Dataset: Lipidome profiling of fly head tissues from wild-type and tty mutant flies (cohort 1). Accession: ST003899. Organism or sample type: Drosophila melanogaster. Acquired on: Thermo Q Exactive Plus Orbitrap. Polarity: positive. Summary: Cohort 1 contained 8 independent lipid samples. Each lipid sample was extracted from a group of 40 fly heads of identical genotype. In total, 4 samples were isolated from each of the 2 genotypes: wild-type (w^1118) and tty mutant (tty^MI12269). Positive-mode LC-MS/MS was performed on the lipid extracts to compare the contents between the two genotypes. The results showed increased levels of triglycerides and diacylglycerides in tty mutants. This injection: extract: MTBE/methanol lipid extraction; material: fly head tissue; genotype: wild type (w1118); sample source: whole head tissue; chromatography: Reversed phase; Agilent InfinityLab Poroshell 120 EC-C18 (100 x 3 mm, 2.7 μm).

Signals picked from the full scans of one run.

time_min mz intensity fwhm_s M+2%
12.82 751.538 8.7e4 11 -
12.82 731.162 8.1e4 11 -
12.82 601.503 7.4e4 6 -
12.82 820.454 7.2e4 8 -
12.82 533.858 7.1e4 5 -
12.83 734.577 1.9e5 8 -
12.83 694.528 1.8e5 13 -
12.83 587.540 1.4e5 9 -
12.83 443.352 8.7e4 4 -
12.83 544.438 7.5e4 9 -
12.84 878.619 2.1e5 7 -
12.84 765.536 1.8e5 7 -
12.84 831.658 1.6e5 13 -
12.84 700.403 1.5e5 7 -
12.84 834.576 1.3e5 12 -
12.84 646.517 1.1e5 5 -
12.84 570.437 9.0e4 5 -
12.84 851.563 8.8e4 7 -
12.84 785.533 7.1e4 5 -
12.84 374.399 6.0e4 3 -
12.85 505.386 4.7e5 12 -
12.85 412.415 1.6e5 15 -
12.85 741.527 1.2e5 6 -
12.85 804.541 1.1e5 7 -
12.85 794.581 1.1e5 7 -
12.85 803.560 9.9e4 6 -
12.85 758.949 9.5e4 7 -
12.85 322.186 7.6e4 20 -
12.85 737.513 7.2e4 4 -
12.85 378.323 6.6e4 5 -
12.86 828.575 5.3e5 12 -
12.86 679.539 5.0e5 7 -
12.86 684.541 2.1e5 10 -
12.86 570.509 2.0e5 5 -
12.86 715.500 1.4e5 11 -
12.86 416.446 1.3e5 13 -
12.86 445.120 1.3e5 10 -
12.86 533.356 1.0e5 5 -
12.86 861.595 9.7e4 9 -
12.86 340.349 8.5e4 6 -
12.86 665.522 8.0e4 4 -
12.86 339.289 6.2e4 4 -
12.86 665.484 3.1e5 11 -
12.86 591.535 1.7e5 9 -
12.86 868.591 1.3e5 16 -
12.86 847.569 1.2e5 8 -
12.86 840.522 8.0e4 5 -
12.87 528.462 5.9e5 13 -
12.87 674.557 3.6e5 8 -
12.87 506.390 1.8e5 12 -
12.87 668.619 9.6e4 6 -
12.87 887.553 9.2e4 8 -
12.87 454.389 6.9e4 7 -
12.87 615.582 6.7e4 6 -
12.87 907.611 6.4e4 4 -
12.88 462.147 5.0e5 10 24
12.88 427.378 4.6e5 10 -
12.88 812.531 1.5e5 11 -
12.88 386.399 1.3e5 7 -
12.88 700.905 9.6e4 6 -
12.88 467.400 8.8e4 12 -
12.88 767.040 8.4e4 5 -
12.88 384.746 5.0e4 4 -
12.89 650.475 5.5e5 13 -
12.89 718.414 1.4e5 9 -
12.89 521.360 1.2e5 8 -
12.89 512.467 1.0e5 13 -
12.89 729.909 9.3e4 9 -
12.89 650.005 5.2e4 3 -
12.90 420.268 1.6e5 12 -
12.90 556.448 1.6e5 7 -
12.90 514.484 6.1e4 6 -
12.91 811.954 3.3e5 9 -
12.91 529.466 2.2e5 11 -
12.91 431.465 1.2e5 9 -
12.91 542.478 8.8e4 8 -
12.91 730.752 5.6e4 5 -
12.91 629.551 5.5e4 6 -
12.92 803.538 3.8e5 8 -
12.92 697.544 3.6e5 10 -
12.92 444.405 3.6e5 11 -
12.92 453.394 3.2e5 8 -
12.92 651.479 2.3e5 12 -
12.92 444.441 1.8e5 7 -
12.92 906.606 1.7e5 10 -
12.92 817.642 1.6e5 10 -
12.92 471.405 1.4e5 6 -
12.92 503.440 1.3e5 8 -
12.92 638.609 1.1e5 7 -
12.92 606.544 1.1e5 7 -
12.92 591.947 9.6e4 8 -
12.92 529.502 9.2e4 6 -
12.92 740.437 8.8e4 8 -
12.92 526.483 8.5e4 9 -
12.92 361.184 6.9e4 4 -
12.92 479.393 6.7e4 4 -
12.92 366.264 6.6e4 5 -
12.92 403.232 5.0e4 6 -
12.92 656.909 1.8e5 6 -
12.92 339.211 1.1e5 8 -
